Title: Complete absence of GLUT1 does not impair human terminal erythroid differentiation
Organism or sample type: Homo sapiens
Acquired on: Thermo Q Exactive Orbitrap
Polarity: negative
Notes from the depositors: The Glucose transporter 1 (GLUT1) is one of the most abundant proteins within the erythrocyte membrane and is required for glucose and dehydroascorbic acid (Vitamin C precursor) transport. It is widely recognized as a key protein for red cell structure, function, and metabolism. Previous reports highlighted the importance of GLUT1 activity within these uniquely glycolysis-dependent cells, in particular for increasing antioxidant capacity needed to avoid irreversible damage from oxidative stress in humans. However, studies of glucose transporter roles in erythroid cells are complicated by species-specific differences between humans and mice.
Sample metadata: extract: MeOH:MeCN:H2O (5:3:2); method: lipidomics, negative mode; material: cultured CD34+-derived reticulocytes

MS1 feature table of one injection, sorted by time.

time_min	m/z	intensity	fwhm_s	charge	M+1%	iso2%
0.18	192.1023	1.0e4	5	-	-	-
0.18	239.1288	1.2e4	10	-	-	-
0.19	160.0970	1.0e4	9	-	-	-
0.28	588.9817	1.6e5	8	-	-	-
0.30	560.9142	1.7e5	5	-	-	-
0.30	433.0453	1.6e5	5	-	-	-
0.30	568.8371	1.4e5	5	-	-	-
0.34	543.9444	9.8e4	7	-	-	-
0.36	145.0971	1.6e5	12	-	-	-
0.36	414.2134	9.6e4	3	-	-	-
0.36	299.0065	6.9e4	21	-	-	-
0.36	170.9012	6.9e4	6	-	-	-
0.38	343.1057	1.0e5	5	-	-	-
0.38	156.9243	8.4e4	6	-	-	-
0.38	181.0974	7.6e4	85	-	-	-
0.38	315.0989	7.6e4	4	-	-	-
0.38	221.0663	7.2e4	26	-	-	-
0.38	176.0821	7.1e4	58	-	-	-
0.38	195.1132	6.0e4	65	-	-	-
0.38	359.0799	5.2e4	4	-	-	-
0.39	130.0398	6.7e4	71	-	-	-
0.39	311.0442	6.0e4	5	-	-	-
0.39	317.9765	5.8e4	46	-	-	-
0.39	207.1133	5.1e4	67	-	-	-
0.39	208.1086	4.7e4	40	-	-	-
0.39	222.1245	4.6e4	4	-	-	-
0.39	204.1136	4.5e4	50	-	-	-
0.39	217.1088	4.3e4	40	-	-	-
0.39	194.0928	4.2e4	44	-	-	-
0.39	210.1242	4.2e4	42	-	-	-
0.39	206.0928	3.8e4	44	-	-	-
0.39	128.0341	3.8e4	45	-	-	-
0.39	141.0657	3.7e4	49	-	-	-
0.39	501.3044	3.6e4	12	-	-	-
0.39	184.0971	3.5e4	66	-	-	-
0.39	399.9797	2.9e4	9	-	-	-
0.40	223.0754	1.1e5	14	-	-	-
0.40	335.0895	1.0e5	10	-	-	-
0.40	211.1333	8.7e4	4	-	-	-
0.40	283.0287	8.0e4	23	-	-	-
0.40	194.0452	5.7e4	4	-	-	-
0.40	239.0708	5.2e4	14	-	-	-
0.40	339.9921	3.8e4	13	-	-	-
0.40	205.1088	3.8e4	45	-	-	-
0.40	135.0439	3.5e4	66	-	-	-
0.40	1025.1628	3.3e4	13	-	-	-
0.41	322.0690	1.0e5	12	-	-	-
0.41	221.0598	5.2e4	18	-	-	-
0.41	269.0880	4.0e4	7	-	-	-
0.41	173.1174	3.8e4	65	-	-	-
0.41	381.0083	3.2e4	7	-	-	-
0.41	607.0780	2.8e4	9	-	-	-
0.43	269.0813	7.3e4	14	-	-	-
0.43	236.1403	5.2e4	56	-	-	-
0.43	141.0111	3.9e4	2	-	-	-
0.43	203.0932	3.3e4	40	-	-	-
0.43	561.9084	3.1e4	7	-	-	-
0.43	239.1398	2.8e4	42	-	-	-
0.44	129.0908	1.6e5	5	-	-	-
0.44	136.0392	1.1e5	4	-	-	-
0.44	152.0343	4.9e4	3	-	-	-
0.44	161.0710	2.5e4	59	-	-	-
0.44	189.0386	2.5e4	5	-	-	-
0.44	196.0973	2.2e4	3	-	-	-
0.44	205.0976	2.1e4	52	-	-	-
0.44	237.0864	1.1e5	4	-	-	-
0.44	195.1384	3.0e4	4	-	-	-
0.44	743.1396	2.8e4	65	-	-	-
0.44	213.0949	2.8e4	3	-	-	-
0.44	665.3638	2.6e4	2	-	-	-
0.45	253.1444	7.2e4	3	-	-	-
0.45	237.1122	3.0e4	4	-	-	-
0.45	398.9820	2.7e4	11	-	-	-
0.45	155.0703	2.7e4	63	-	-	-
0.45	223.1085	1.9e4	46	-	-	-
0.45	138.0660	1.9e4	33	-	-	-
0.46	209.1541	7.8e4	4	-	-	-
0.46	153.0658	4.7e4	56	-	-	-
0.46	234.1245	3.5e4	45	-	-	-
0.46	225.1239	3.4e4	54	-	-	-
0.46	251.1290	3.0e4	7	-	-	-
0.46	179.0928	2.5e4	39	-	-	-
0.46	312.1142	2.5e4	2	-	-	-
0.46	247.1200	2.1e4	25	-	-	-
0.46	141.0231	2.0e4	8	-	-	-
0.46	260.1404	1.7e4	2	-	-	-
0.46	237.1491	1.1e5	3	-	-	-
0.46	162.0662	3.9e4	45	-	-	-
0.46	146.0712	3.6e4	43	-	-	-
0.46	191.0819	2.4e4	59	-	-	-
0.46	231.1249	2.4e4	42	-	-	-
0.46	249.0550	2.2e4	18	-	-	-
0.47	149.0084	1.1e5	6	-	-	-
0.47	132.8666	2.6e4	42	-	-	-
0.47	167.0368	1.7e4	2	-	-	-
0.47	237.1241	1.5e4	2	-	-	-
0.48	303.1215	1.5e5	3	1	24	-
0.48	215.1104	7.4e4	4	1	25	-
0.48	192.9579	6.1e4	43	-	-	-
0.48	243.0999	5.1e4	4	-	-	-
0.48	341.0770	4.6e4	3	-	-	-
0.48	279.0769	4.4e4	3	-	-	-
0.48	177.1276	3.2e4	3	-	-	-
0.48	197.0997	3.0e4	3	-	-	-
0.48	265.0498	2.8e4	19	-	-	-
0.48	628.3469	2.3e4	4	-	-	-
0.48	241.0115	2.1e4	15	-	-	-
0.48	151.0389	6.0e4	5	-	-	-
0.48	149.0961	2.8e4	3	-	-	-
0.48	325.1034	2.7e4	2	-	-	-
0.48	212.9271	2.7e4	39	-	-	-
0.48	155.1066	2.7e4	37	-	-	-
0.48	329.1147	2.0e4	6	-	-	-
0.48	277.0736	2.0e4	5	-	-	-
0.48	147.0472	1.8e4	2	-	-	-
0.48	182.0744	1.7e4	2	-	-	-
0.49	316.9788	3.9e4	44	-	-	-
0.49	174.0011	2.6e4	9	-	-	-
0.49	257.1757	2.0e4	3	-	-	-
0.49	168.0017	5.9e4	9	-	-	-
0.50	138.0184	3.6e4	6	-	-	-
0.50	242.0514	2.9e4	14	-	-	-
0.51	327.1815	1.5e5	3	1	21	-
0.51	269.1759	1.3e5	3	1	16	-
0.51	177.0912	5.3e4	4	-	-	-
0.51	325.1659	2.6e4	3	-	-	-
0.52	367.1053	8.9e4	10	1	22	-
0.52	160.8917	8.4e4	43	-	-	-
0.52	176.9801	4.8e4	29	-	-	-
0.52	210.9308	4.5e4	43	-	-	-
0.52	235.1336	4.5e4	6	-	-	-
0.52	180.9227	4.2e4	15	-	-	-
0.52	182.9205	2.6e4	12	-	-	-
0.52	206.9054	2.5e4	40	-	-	-
0.52	245.1058	2.4e4	25	-	-	-
0.52	321.0659	2.4e4	8	-	-	-
0.52	349.0553	1.9e4	5	-	-	-
0.52	219.1134	1.6e4	28	-	-	-
0.52	338.0429	1.6e4	6	-	-	-
0.52	158.8920	4.8e4	41	-	-	-
0.52	287.1289	4.8e4	4	-	-	-
0.52	281.1759	3.4e4	3	-	-	-
0.52	279.2330	2.7e4	65	-	-	-
0.52	193.1087	2.3e4	40	-	-	-
0.52	203.9040	2.3e4	40	-	-	-
0.54	267.1238	6.8e4	4	-	-	-
0.54	150.0008	1.5e4	5	-	-	-
0.54	318.9734	1.5e4	2	-	-	-
0.54	213.9078	1.4e4	26	-	-	-
0.55	329.2335	7.1e4	4	-	-	-
0.55	238.1193	1.5e4	26	-	-	-
0.55	159.8928	7.5e4	45	-	-	-
0.55	156.8938	6.9e4	44	-	-	-
0.55	366.1088	2.6e4	9	-	-	-
0.55	156.0655	2.5e4	61	-	-	-
0.55	226.9942	1.4e4	6	-	-	-
0.56	185.0812	2.2e4	64	-	-	-
0.57	279.1601	6.2e4	4	-	-	-
0.57	215.1647	2.6e4	9	-	-	-
0.58	307.1552	4.4e4	4	-	-	-
0.58	153.0910	3.0e4	9	-	-	-
0.58	191.1070	2.1e4	22	-	-	-
0.58	235.0973	1.5e4	2	-	-	-
0.58	270.2521	1.3e4	5	-	-	-
0.58	337.2362	1.3e4	2	-	-	-
0.58	236.9920	1.2e4	3	-	-	-
0.58	162.8924	1.1e5	45	-	-	-
0.58	201.9037	3.4e4	40	-	-	-
0.58	257.1756	1.3e4	3	-	-	-
0.59	211.9287	8.1e4	44	-	-	-
0.60	293.1760	1.0e5	6	1	18	-
0.60	198.9048	3.5e4	38	-	-	-
0.60	134.8638	2.0e4	32	-	-	-
0.60	141.0112	1.8e4	4	-	-	-
0.60	182.0746	1.7e4	7	-	-	-
0.60	241.1555	1.4e4	6	-	-	-
0.60	164.8944	4.8e4	42	-	-	-
0.60	405.2646	2.5e4	3	-	-	-
0.60	221.1906	2.1e4	4	-	-	-
0.60	260.1406	1.5e4	7	-	-	-
0.60	210.1129	1.4e4	3	-	-	-
0.60	195.1384	1.4e4	4	-	-	-
0.61	265.1809	9.5e4	5	1	18	-
0.61	204.9034	5.3e4	43	-	-	-
0.61	205.1591	2.7e4	4	-	-	-
0.61	270.2154	1.2e4	8	-	-	-
0.61	745.1402	1.2e4	5	-	-	-
0.62	247.1702	8.4e4	5	-	-	-
0.62	291.1603	8.4e4	4	1	19	-
0.62	277.1445	6.6e4	4	-	-	-
0.62	311.1865	5.5e4	4	-	-	-
0.62	271.1090	4.8e4	3	-	-	-
0.62	202.9026	3.8e4	37	-	-	-
0.62	178.9773	2.1e4	16	-	-	-
0.62	195.1020	1.8e4	5	-	-	-
0.62	174.9332	1.6e4	28	-	-	-
0.62	1177.1783	1.4e4	3	-	-	-
0.62	227.1286	1.2e4	6	-	-	-
0.62	253.0972	3.1e4	3	-	-	-
0.62	243.1601	2.6e4	5	-	-	-
0.62	158.0813	2.4e4	63	-	-	-
0.62	391.1739	2.3e4	4	-	-	-
0.62	284.1616	1.7e4	27	-	-	-
0.62	240.8706	1.7e4	10	-	-	-
0.62	195.0770	1.3e4	3	-	-	-
0.63	209.1541	4.7e4	7	-	-	-
0.63	187.1332	2.9e4	10	-	-	-
0.63	289.0332	1.5e4	4	-	-	-
0.63	266.9564	1.4e4	3	-	-	-
0.64	223.1335	6.7e4	7	-	-	-
0.64	251.1289	1.2e4	2	-	-	-
0.64	146.0236	1.4e4	8	-	-	-
0.64	1175.1801	1.3e4	3	-	-	-
0.64	167.1068	1.1e4	2	-	-	-
0.65	144.0556	2.2e4	42	-	-	-
0.65	237.1352	1.3e4	20	-	-	-
0.66	185.0923	2.5e4	63	-	-	-
0.68	142.0498	1.7e4	31	-	-	-
0.68	237.1011	1.6e4	6	-	-	-
0.68	268.9830	4.8e4	5	-	-	-
0.68	237.1036	2.1e4	7	-	-	-
0.68	219.1245	2.1e4	35	-	-	-
0.68	204.0258	1.3e4	4	-	-	-
0.69	222.1244	4.1e4	49	-	-	-
0.69	321.0646	3.7e4	7	-	-	-
0.69	203.0626	2.6e4	3	-	-	-
0.69	263.0664	1.9e4	2	-	-	-
0.69	141.0210	1.8e4	3	-	-	-
0.69	312.9729	1.6e4	3	-	-	-
0.69	173.0711	1.6e4	20	-	-	-
0.69	196.0972	1.5e4	17	-	-	-
0.69	1176.1785	1.5e4	21	-	-	-
0.70	320.0686	7.7e4	4	-	-	-
0.70	389.1169	2.8e4	3	-	-	-
0.70	177.0773	2.3e4	38	-	-	-
0.70	260.1405	1.8e4	18	-	-	-
0.70	146.0812	1.8e4	25	-	-	-
0.70	402.0705	1.7e4	2	-	-	-
0.70	267.1715	1.5e4	20	-	-	-
0.70	1117.2100	1.4e4	8	-	-	-
0.70	207.1244	1.4e4	3	-	-	-
0.70	228.0849	1.4e4	3	-	-	-
0.70	309.2049	8.0e4	3	-	-	-
0.70	307.1138	7.9e4	4	-	-	-
0.70	301.0970	7.6e4	5	-	-	-
0.70	201.0656	7.1e4	4	-	-	-
0.70	161.8930	4.7e4	41	-	-	-
0.70	201.1489	3.5e4	5	-	-	-
0.70	211.0944	3.2e4	4	-	-	-
0.70	325.1784	2.6e4	2	-	-	-
0.70	367.1224	2.1e4	2	-	-	-
0.70	405.0906	2.0e4	2	-	-	-
0.70	1028.1599	1.9e4	12	-	-	-
0.70	323.0878	1.8e4	2	-	-	-
0.70	391.2077	1.8e4	2	-	-	-
0.70	383.0990	1.6e4	2	-	-	-
0.70	286.1664	1.3e4	12	-	-	-
0.71	137.0708	1.4e5	73	-	-	-
0.71	149.0709	1.1e5	65	-	-	-
0.71	319.0696	1.0e5	4	-	-	-
0.71	140.0705	9.4e4	193	-	-	-
0.71	285.1193	9.2e4	5	-	-	-
0.71	167.0816	8.5e4	59	-	-	-
0.71	211.1083	8.0e4	144	-	-	-
0.71	209.1289	5.5e4	62	-	-	-
0.71	165.0660	5.2e4	56	-	-	-
0.71	182.0927	4.1e4	45	-	-	-
0.71	171.1130	3.6e4	63	-	-	-
0.71	135.0552	3.2e4	58	-	-	-
0.71	140.0817	2.6e4	43	-	-	-
0.71	209.0927	2.5e4	63	-	-	-
0.71	275.1513	2.2e4	39	-	-	-
0.71	263.1514	2.1e4	31	-	-	-
0.71	200.9030	2.1e4	30	-	-	-
0.71	227.1397	2.0e4	46	-	-	-
0.71	218.0932	1.8e4	17	-	-	-
0.71	175.0615	1.6e4	24	-	-	-
0.71	134.0711	1.4e4	20	-	-	-
0.71	172.1050	1.3e4	5	-	-	-
0.71	289.1669	1.3e4	14	-	-	-
0.71	1115.2098	1.1e4	3	-	-	-
0.72	186.1128	2.9e4	64	-	-	-
0.72	287.1167	1.7e4	3	-	-	-
0.72	270.2154	1.6e4	18	-	-	-
0.72	296.0230	1.5e4	2	-	-	-
0.72	178.0613	1.5e4	18	-	-	-
0.72	214.1443	1.3e4	11	-	-	-
0.72	163.0867	6.6e4	73	-	-	-
0.72	249.1493	2.1e4	8	-	-	-
0.72	165.0547	1.8e4	5	-	-	-
0.72	214.0481	1.5e4	6	-	-	-
0.73	150.0661	1.4e5	62	-	-	-
0.73	247.1701	8.1e4	4	1	21	-
0.73	197.0925	5.0e4	67	-	-	-
0.73	327.1813	2.8e4	4	-	-	-
0.73	143.0816	1.9e4	15	-	-	-
0.73	162.9389	1.9e4	26	-	-	-
0.73	216.1137	1.9e4	20	-	-	-
0.73	141.0214	1.7e4	3	-	-	-
0.74	143.1129	1.2e5	6	-	-	-
0.74	159.0666	2.8e4	41	-	-	-
0.74	177.1024	2.5e4	55	-	-	-
0.74	239.1287	1.4e4	2	-	-	-
0.74	182.0745	1.4e4	10	-	-	-
0.74	147.0287	1.2e4	4	-	-	-
0.74	176.0919	1.4e4	15	-	-	-
0.74	875.1448	1.3e4	6	-	-	-
0.75	204.0257	1.3e4	14	-	-	-
0.75	745.1381	1.2e4	2	-	-	-
0.75	182.9205	1.2e4	4	-	-	-
0.76	153.1022	1.2e5	90	-	-	-
0.76	125.0707	7.4e4	54	-	-	-
0.76	147.0665	2.2e4	34	-	-	-
0.76	131.0602	2.0e4	57	-	-	-
0.76	246.1248	1.8e4	29	-	-	-
0.76	226.1194	1.8e4	17	-	-	-
0.76	266.1512	1.7e4	25	-	-	-
0.76	464.3017	1.5e4	2	-	-	-
0.76	287.1512	1.4e4	15	-	-	-
0.76	158.0713	1.2e4	2	-	-	-
0.76	164.0819	1.2e5	52	-	-	-
0.76	151.0865	6.6e4	59	-	-	-
0.76	212.1036	4.2e4	65	-	-	-
0.76	211.1445	3.3e4	73	-	-	-
0.76	126.0548	3.0e4	56	-	-	-
0.76	192.0771	2.3e4	47	-	-	-
0.76	168.0768	2.3e4	43	-	-	-
0.76	180.1133	1.9e4	38	-	-	-
0.76	206.1292	1.5e4	15	-	-	-
0.76	240.8706	1.4e4	12	-	-	-
0.76	218.1294	1.3e4	7	-	-	-
0.76	189.9788	1.3e4	8	-	-	-
0.77	139.0865	4.3e4	82	-	-	-
0.77	183.0767	2.9e4	51	-	-	-
0.77	173.0922	1.5e4	9	-	-	-
0.77	216.8480	1.4e4	14	-	-	-
0.77	245.1505	1.3e4	2	-	-	-
0.77	275.0174	1.2e4	2	-	-	-
0.78	141.0213	1.5e4	4	-	-	-
0.78	195.1384	1.5e4	18	-	-	-
0.78	154.1056	1.3e4	9	-	-	-
0.78	209.1541	1.1e4	3	-	-	-
0.78	163.0602	2.7e4	55	-	-	-
0.78	229.1441	1.4e4	11	-	-	-
0.78	301.1211	1.4e4	2	-	-	-
0.78	215.1646	1.3e4	2	-	-	-
0.78	189.1025	1.3e4	4	-	-	-
0.78	223.0819	1.2e4	3	-	-	-
0.79	201.0213	2.0e4	2	-	-	-
0.79	264.1353	1.7e4	28	-	-	-
0.79	225.1604	1.6e4	20	-	-	-
0.79	221.1038	1.3e4	11	-	-	-
0.80	143.0451	1.3e5	64	-	-	-
0.80	127.0864	9.7e4	48	-	-	-
0.80	154.0975	2.9e4	46	-	-	-
0.80	164.0707	2.6e4	10	-	-	-
0.80	133.0395	2.5e4	52	-	-	-
0.80	175.0868	2.4e4	45	-	-	-
0.80	168.1132	2.0e4	38	-	-	-
0.80	391.1739	2.0e4	10	-	-	-
0.80	171.0767	1.9e4	28	-	-	-
0.80	252.1354	1.9e4	30	-	-	-
0.80	166.0611	1.8e4	41	-	-	-
0.80	233.1043	1.5e4	13	-	-	-
0.80	131.0352	1.5e4	10	-	-	-
0.80	474.2276	1.4e4	2	-	-	-
0.80	198.1242	1.3e4	12	-	-	-
0.80	213.1129	1.2e4	6	-	-	-
0.80	244.1200	1.1e4	2	-	-	-
0.80	167.1180	1.0e4	3	-	-	-
0.80	213.1240	2.3e4	42	-	-	-
0.80	311.1502	1.5e4	3	-	-	-
0.80	254.1509	1.1e4	3	-	-	-
0.80	288.1819	1.0e4	3	-	-	-
0.81	231.1752	3.8e4	6	-	-	-
0.82	134.0347	2.7e4	44	-	-	-
0.82	294.1789	1.7e4	8	-	-	-
0.82	143.2851	1.7e4	3	-	-	-
0.82	223.1195	1.4e4	7	-	-	-
0.82	240.1353	1.3e4	2	-	-	-
0.83	157.0509	2.1e4	32	-	-	-
0.83	145.0509	2.0e4	28	-	-	-
0.83	245.1504	1.3e4	9	-	-	-
0.83	237.4721	1.2e4	2	-	-	-
0.83	745.1394	1.1e4	6	-	-	-
0.83	241.1088	1.0e4	3	-	-	-
0.83	146.0236	1.2e4	11	-	-	-
0.83	249.0551	1.1e4	3	-	-	-
0.85	231.1346	2.1e4	60	-	-	-
0.85	506.9915	1.3e4	4	-	-	-
0.85	279.1600	1.3e4	8	-	-	-
0.85	133.0508	1.1e4	13	-	-	-
0.85	218.9579	1.1e4	4	-	-	-
0.85	174.8600	1.4e5	29	-	-	-
0.85	255.1349	2.9e4	63	-	-	-
0.85	147.0553	2.7e4	56	-	-	-
0.85	207.1245	1.3e4	7	-	-	-
0.85	278.1509	1.1e4	5	-	-	-
0.86	327.1813	2.9e4	4	-	-	-
0.86	212.8451	1.3e4	9	-	-	-
